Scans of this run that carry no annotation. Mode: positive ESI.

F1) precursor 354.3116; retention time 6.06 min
116.1459 6
123.1107 6
175.1696 11
206.1352 6
209.0597 4
224.1892 4
238.1077 5
261.2158 4
266.0009 5
267.2249 6
281.1125 5
292.3046 6
294.1375 17
295.0525 5
308.3368 21
310.2997 10
312.2329 5
318.2916 4
319.2946 4
324.3643 5
336.2932 100
337.1896 49

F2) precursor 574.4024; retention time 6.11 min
123.1586 8
279.2240 6
309.2456 5
327.3036 6
345.1750 7
369.2984 8
373.2595 9
401.2520 15
409.3177 5
439.2931 11
444.2241 10
465.0942 5
468.5009 5
481.3102 17
487.2958 7
497.2651 10
514.4964 6
516.4651 9
538.7608 7
539.4329 48
556.3309 56
557.3553 100

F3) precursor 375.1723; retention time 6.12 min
263.0471 60
319.1098 100
375.1725 45

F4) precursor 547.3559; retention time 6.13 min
263.2223 7
309.2172 7
361.2855 13
404.0045 7
417.3099 11
433.3949 8
459.2952 27
465.3767 8
470.3393 8
485.5898 6
486.7082 10
487.4107 49
488.3343 24
489.3893 18
501.4724 12
503.4207 19
511.4886 20
512.3203 13
528.6593 22
529.4166 100
530.4268 68
538.8806 10

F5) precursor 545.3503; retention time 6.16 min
195.1364 10
221.1938 10
297.1461 11
299.1660 17
329.2117 12
367.1612 13
371.0624 10
387.2478 10
399.4766 10
405.1843 11
415.5043 29
440.1848 11
483.4004 10
485.4019 35
486.3373 17
492.2234 15
498.6633 11
502.4295 10
509.5591 10
526.9194 27
527.5382 100
528.4858 75

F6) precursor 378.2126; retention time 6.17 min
95.1106 31
97.0727 61
99.0228 63
109.1286 16
111.1136 18
113.1208 48
115.1185 46
116.1027 16
123.0817 24
127.0272 12
141.1198 26
157.0812 52
231.1812 20
248.1011 37
311.2735 12
318.0022 24
319.1778 13
322.2590 25
342.3114 13
343.2477 14
360.1236 100
361.2099 58

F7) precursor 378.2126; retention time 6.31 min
97.1058 45
111.1427 38
113.0462 32
115.1342 51
125.0832 16
129.0792 10
137.1644 13
139.1046 10
141.1608 38
142.1394 10
155.1778 9
156.9778 44
231.0916 9
248.2382 43
287.3385 8
311.2691 8
318.1896 12
321.1992 8
342.3830 12
343.2554 10
360.2788 100
361.1479 80

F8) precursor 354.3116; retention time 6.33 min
103.0701 25
116.1508 34
123.1281 6
175.1532 12
196.0981 6
209.0754 4
222.2261 4
266.2096 10
280.3375 6
294.2365 14
295.1576 4
296.2648 10
318.3418 12
319.2933 5
336.2398 100
337.2875 34

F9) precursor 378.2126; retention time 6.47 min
85.0597 10
111.1242 34
113.0403 34
137.1423 10
139.0964 7
141.0532 26
155.1068 15
157.1037 34
169.2145 12
171.1367 15
248.2816 34
265.2315 7
266.3333 8
290.2634 11
295.1983 9
304.2729 10
318.2660 19
319.3008 7
343.2519 15
359.7435 13
360.3522 100
361.2500 66

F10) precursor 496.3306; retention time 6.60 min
104.1339 9
105.1223 4
184.0628 30
185.0858 11
186.0944 6
476.5059 5
477.4081 65
478.3702 100
479.4026 4

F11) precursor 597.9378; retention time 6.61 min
184.0237 18
295.2222 12
339.2477 11
353.2622 15
367.2586 10
385.2812 16
409.2640 13
425.3182 11
467.3298 18
468.3948 9
516.3733 15
521.3976 11
537.2578 28
538.1122 64
539.3745 22
540.3958 13
553.4810 9
562.6089 12
563.5004 16
579.4853 38
580.3753 46
581.4334 100

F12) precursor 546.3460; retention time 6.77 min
104.1068 41
105.1100 12
184.0735 100
185.0771 35
186.0777 21
528.3359 8
546.3454 16

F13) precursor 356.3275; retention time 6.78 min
169.0966 8
200.1552 9
209.1015 7
227.0737 12
241.2998 8
242.2236 9
245.1997 7
255.2885 9
268.2071 10
279.1865 10
281.3324 17
282.3341 9
295.0653 22
296.1568 9
297.1545 13
300.2758 8
310.3180 18
311.3516 8
314.1613 9
315.1397 9
338.3151 87
339.2983 100

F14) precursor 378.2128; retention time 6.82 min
95.0261 15
97.1335 41
99.0391 45
101.1003 25
111.1087 15
115.0988 41
123.0756 32
131.0278 11
141.0730 42
142.1416 11
153.1559 13
155.0871 15
156.9863 45
171.1633 12
248.2049 26
290.2611 10
291.9936 15
318.1926 10
332.3257 18
342.4013 11
360.2977 100
361.2534 60

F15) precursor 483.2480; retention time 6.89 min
104.1069 37
146.9820 25
184.0736 100
185.0773 7
337.2742 13
464.3137 8
483.2489 75

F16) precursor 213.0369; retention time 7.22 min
123.1250 6
149.0871 8
153.1379 20
154.1667 9
155.0797 13
157.0505 10
171.1150 4
177.2117 22
181.1608 5
185.0091 29
195.0948 100
196.1384 10

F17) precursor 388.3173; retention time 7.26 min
325.2940 4
343.3519 5
353.3010 12
370.3427 16
371.1891 100

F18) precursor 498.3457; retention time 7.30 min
184.0904 87
185.1026 37
186.0856 21
479.4005 48
480.3812 100

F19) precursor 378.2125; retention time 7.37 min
97.0643 42
99.0481 48
101.1070 16
111.1140 27
123.1331 30
137.1803 9
142.1483 19
155.1661 12
157.1272 29
194.9813 16
196.1483 10
231.1299 10
248.1325 35
290.2219 10
292.6788 9
301.2391 11
318.2946 17
342.3602 9
343.2996 14
359.3264 15
360.2656 100
361.2237 75

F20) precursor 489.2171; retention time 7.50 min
377.1069 51
433.1450 100

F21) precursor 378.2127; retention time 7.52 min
99.0101 9
111.1193 5
113.1098 8
115.0851 7
123.0762 4
157.1047 8
195.2177 8
248.2218 6
318.1613 6
321.0862 32
322.0708 100
343.2549 8
361.3745 24

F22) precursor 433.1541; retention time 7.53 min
377.0990 100
415.4018 13

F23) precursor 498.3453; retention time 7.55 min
104.0934 9
184.0580 27
185.0736 10
478.4998 4
479.3906 100
480.3587 69

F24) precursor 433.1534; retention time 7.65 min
215.0939 9
223.0401 8
245.0593 7
271.1860 8
279.0727 25
320.9923 24
335.1395 73
377.0644 100
415.3799 5

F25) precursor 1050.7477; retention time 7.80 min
104.1070 55
184.0736 100
504.3456 9
511.3892 9
522.3564 46
523.3589 7
529.3996 47
530.4031 6

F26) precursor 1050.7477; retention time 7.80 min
504.3938 15
511.4108 14
522.4014 100
528.6083 4
529.4437 99
536.4263 7
543.4558 7
625.5099 43
632.5659 40

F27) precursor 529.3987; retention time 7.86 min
104.1068 39
105.1101 9
184.0734 100
185.0770 22
512.3919 12

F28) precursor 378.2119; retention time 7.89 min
95.0801 14
99.0451 42
111.1237 26
113.0435 31
115.1355 35
123.1397 20
133.0776 11
137.0749 10
141.1502 18
157.1243 26
195.0903 58
196.0991 20
231.2255 12
248.1043 25
287.1198 14
290.2365 15
311.2068 15
318.3345 21
343.0396 24
359.2836 15
360.2787 100
361.2423 99

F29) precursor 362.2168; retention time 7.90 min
97.0896 11
99.0235 21
101.0528 13
109.1313 5
111.0057 7
113.0229 20
115.0999 9
123.1520 11
137.1742 6
141.0311 7
156.9812 18
181.1724 5
215.0033 6
232.2456 7
275.2408 4
295.2127 6
302.2818 5
327.1901 14
344.4011 37
345.1344 100

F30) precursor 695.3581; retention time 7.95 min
321.1578 9
363.2914 8
365.1861 9
435.4353 11
444.2722 8
445.4915 8
463.4177 10
467.2615 8
523.3336 8
565.3386 25
567.3379 9
581.3308 8
594.5876 8
609.7386 12
634.4507 8
635.4891 17
637.4601 16
677.5650 35
678.5189 17
686.2669 33
686.9452 89
695.3680 100

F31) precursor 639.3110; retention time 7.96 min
393.0863 5
394.0897 8
395.0919 6
526.1838 14
527.1864 31
582.2457 23
583.2490 100
639.3121 15

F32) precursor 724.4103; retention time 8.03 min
451.2623 16
496.2905 14
520.5772 20
521.3398 12
594.5912 23
606.5938 14
608.6230 13
618.0572 23
621.3166 17
636.3641 29
650.1636 15
659.4823 12
664.6161 23
666.7694 13
673.4481 14
675.5886 17
678.7704 14
689.6271 29
693.7825 13
706.3717 100
707.6005 70
716.3689 12

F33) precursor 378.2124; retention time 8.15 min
95.0999 19
97.0846 47
99.1062 60
101.1093 26
111.1286 32
113.0950 23
123.0910 34
137.1199 15
139.0794 11
142.0577 14
153.1513 12
157.1054 57
171.1425 15
195.2246 29
231.1772 14
248.2159 40
318.1201 19
320.1393 18
332.8156 19
343.3683 25
360.2534 95
361.2517 100

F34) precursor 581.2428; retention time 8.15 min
147.1170 5
239.0472 6
337.0240 30
393.0868 44
469.1184 20
525.1808 92
581.2428 100

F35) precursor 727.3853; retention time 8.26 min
369.1842 9
557.2001 4
613.2692 37
669.3320 100
727.3831 26

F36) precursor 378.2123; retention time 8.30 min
95.1306 10
97.0823 39
99.0994 46
101.1194 29
111.1314 26
113.1207 20
115.1284 45
123.1305 18
137.1563 14
141.0484 28
142.1137 11
157.0576 39
159.0658 11
171.1464 10
224.1767 11
248.1425 17
318.1538 30
319.2100 15
332.2263 11
343.2550 26
360.2902 89
361.2101 100

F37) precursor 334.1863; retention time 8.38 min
97.0694 46
99.0676 19
101.1373 44
109.1011 18
131.1235 20
139.1548 13
141.1400 14
149.1202 12
155.1736 17
157.1324 38
167.0966 27
169.0731 44
171.2033 30
173.0863 13
204.2580 16
271.2721 14
274.2622 16
275.2258 14
288.0754 14
299.2108 20
316.3144 75
317.2383 100

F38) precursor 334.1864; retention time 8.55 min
97.0845 23
99.0676 28
101.1228 50
109.0338 23
111.0829 18
113.0499 21
115.0910 25
125.1144 11
141.1350 12
149.0836 24
157.1620 29
167.1723 21
169.2142 28
171.0839 40
203.1992 11
204.1903 11
215.1296 27
257.0851 11
271.1633 14
299.2393 31
316.1671 96
317.1540 100

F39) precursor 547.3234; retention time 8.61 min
415.3049 10
417.2341 11
433.3497 26
447.3831 4
459.4231 7
487.2846 19
488.3163 6
489.3144 11
511.5147 11
512.3445 6
528.6806 11
529.5007 100
530.4859 25

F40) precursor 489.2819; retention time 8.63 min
265.2934 5
319.2242 4
359.2467 8
401.2372 10
407.2278 5
429.2405 10
431.3250 8
443.3303 7
445.2474 9
453.4095 9
454.3246 6
470.3245 6
471.3454 100
472.2280 28
480.8441 35

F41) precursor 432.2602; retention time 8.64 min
133.1324 6
166.1442 6
303.2567 5
335.3301 5
345.3036 5
373.2320 7
375.2457 7
397.2871 9
398.2108 12
399.4281 4
405.4832 4
415.3854 100
416.2904 84
424.9247 5

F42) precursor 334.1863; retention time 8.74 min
99.1238 17
101.0722 29
113.0214 26
115.1336 22
139.1749 6
149.0285 17
157.1236 20
165.0862 10
167.1542 12
169.1467 25
171.2131 20
204.1435 7
215.1870 10
268.0099 6
274.1842 25
275.0673 7
292.2094 6
298.2898 8
299.2014 17
316.2764 54
317.1830 100
325.8661 6

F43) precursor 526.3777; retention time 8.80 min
184.0727 79
185.0611 32
186.0729 19
506.4293 4
507.4655 34
508.4062 100
509.4034 10

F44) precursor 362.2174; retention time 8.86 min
97.0754 9
101.1365 9
111.1407 8
113.0741 15
115.1493 7
123.0838 7
157.0343 13
171.2054 5
181.2084 4
191.0655 4
302.0732 7
305.0824 4
317.2295 4
326.3882 6
327.2707 6
343.4120 5
344.3845 34
345.1650 100
353.8821 4

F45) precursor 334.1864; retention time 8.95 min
99.1306 28
101.1160 24
109.1130 14
111.1249 16
113.0902 21
115.0052 23
125.0967 10
141.1013 9
149.1588 23
151.1784 9
157.1003 16
167.1535 16
169.1988 24
171.0854 41
204.2117 11
257.1597 8
271.1465 8
274.0909 16
298.2743 8
299.0979 22
316.2128 67
317.2522 100

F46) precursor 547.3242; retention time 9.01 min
389.4026 5
415.3118 5
417.1375 26
433.3947 5
447.3076 7
459.3270 8
473.2838 4
475.2711 4
483.6634 5
485.5329 4
487.2520 52
488.2352 26
489.3712 10
501.3607 7
503.3328 7
511.4646 8
512.3621 6
528.5648 14
529.4510 100
530.3584 35
538.2567 5

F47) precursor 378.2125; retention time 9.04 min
85.0859 15
97.0680 42
98.0837 12
99.1013 67
101.0694 30
111.1425 31
113.1094 38
115.1028 46
123.0575 45
125.0870 10
141.1803 13
142.1439 12
157.1124 41
169.1677 10
195.0786 15
248.1476 38
311.3165 18
318.2357 22
319.3311 13
320.2421 26
360.2970 100
361.1783 90

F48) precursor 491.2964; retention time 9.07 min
99.0866 6
111.1135 8
113.0846 10
123.1488 10
141.1871 8
157.1075 10
248.2089 7
362.2450 26
404.3367 9
415.2651 6
417.0363 7
432.2361 23
434.4093 8
439.3907 7
446.4043 7
447.4682 8
448.3941 6
456.3488 13
457.3348 24
473.4581 29
474.4052 100
475.3579 55

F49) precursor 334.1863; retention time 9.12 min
97.0416 26
99.0338 17
101.0635 37
109.1288 16
113.1452 21
115.0620 25
123.0463 16
131.1701 8
139.1674 8
149.1086 15
157.1119 19
167.1606 24
169.1484 17
171.1362 33
187.1335 9
215.1288 20
243.0815 9
274.2681 11
289.1953 10
299.2012 14
316.1922 67
317.2480 100

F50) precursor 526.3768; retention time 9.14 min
184.0599 25
185.0491 11
186.0776 4
507.3723 58
508.3772 100

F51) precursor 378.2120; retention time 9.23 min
95.1237 19
97.0775 37
99.0448 55
101.1200 22
109.1481 11
111.1219 23
113.1141 24
123.1143 20
139.0932 18
141.1250 35
157.1470 56
195.1678 12
231.2621 12
248.2034 34
318.2356 18
320.2674 12
332.2215 14
342.3239 25
343.1948 11
350.3024 12
360.2388 100
361.2037 71

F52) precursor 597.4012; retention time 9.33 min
219.1397 100
524.2488 4
579.2275 6
580.2761 22

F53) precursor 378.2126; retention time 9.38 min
95.1035 7
97.1095 16
99.0344 27
101.1410 10
109.0305 7
111.0438 9
113.1069 24
115.1297 16
123.1149 15
125.0358 8
141.1149 9
155.1244 6
157.0618 17
231.1079 7
248.0900 19
290.1431 6
318.2232 13
343.1950 8
360.2784 38
361.2831 39
363.0255 6
378.2161 100

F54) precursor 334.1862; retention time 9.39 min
97.1301 16
99.1358 20
101.0586 23
109.0368 11
111.0892 10
113.0889 24
115.1551 11
123.0647 11
137.1279 8
143.1115 9
149.1839 29
157.1440 9
169.1823 32
170.9369 25
187.0714 9
215.2265 16
246.2633 10
257.1978 7
274.1920 18
306.2769 10
316.2861 52
317.2431 100

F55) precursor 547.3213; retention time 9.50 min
309.3690 5
361.1557 6
371.2417 4
375.4143 4
401.2319 5
405.3501 4
417.2414 19
433.2809 7
435.4406 4
447.3501 6
459.4336 13
473.3035 6
485.5006 7
487.3435 43
488.4792 21
489.4125 11
503.4088 8
511.5030 13
512.4037 10
528.8051 24
529.4692 100
530.4365 35

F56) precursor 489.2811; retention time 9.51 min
255.1458 6
283.1926 5
359.1752 12
377.1390 4
387.1923 4
389.2663 7
401.2090 12
412.2540 4
415.2076 6
429.2115 18
431.3177 11
433.2378 5
443.3528 6
445.3466 12
453.3853 12
454.3088 8
471.2481 100
472.2357 38
480.7226 28

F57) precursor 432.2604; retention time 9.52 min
283.3336 6
303.2265 5
319.1567 5
321.0090 7
333.2108 5
345.0887 9
373.2895 13
375.2252 11
387.3444 6
389.1780 7
397.2889 11
398.3208 13
415.2565 100
416.2990 72

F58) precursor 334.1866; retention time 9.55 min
99.0497 11
101.0193 29
111.1450 10
113.1037 23
115.1297 19
123.1335 14
131.1661 6
149.0451 13
167.1395 8
169.0384 31
171.0501 14
187.1466 6
204.1607 6
215.2077 20
243.1771 8
257.1352 12
271.1576 6
274.2866 10
299.0734 26
306.3314 6
316.2839 68
317.1425 100

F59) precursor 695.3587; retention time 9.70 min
365.0548 28
379.0561 20
407.2332 21
451.3077 22
463.3427 19
465.1290 22
477.2886 21
495.3692 20
505.3340 23
507.3544 25
549.3408 21
565.3461 71
591.3849 21
607.4013 38
619.4832 21
621.3337 41
634.8615 21
635.5140 52
637.4276 47
677.4391 100
678.5260 33
686.2890 23

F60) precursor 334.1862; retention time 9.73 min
97.0567 64
99.0704 29
101.0959 40
109.1079 12
110.9117 13
113.0759 25
115.1180 38
123.0562 21
141.1019 17
149.1534 27
157.1458 25
166.9384 11
169.1583 42
170.9814 41
187.0847 12
215.1120 26
257.1533 11
274.2323 16
292.2431 9
299.1316 11
316.1770 95
317.1241 100

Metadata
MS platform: LTQ Velos ETD
Run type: pooled QC
Method: LC-MS/MS lipidomics positive mode
Dataset: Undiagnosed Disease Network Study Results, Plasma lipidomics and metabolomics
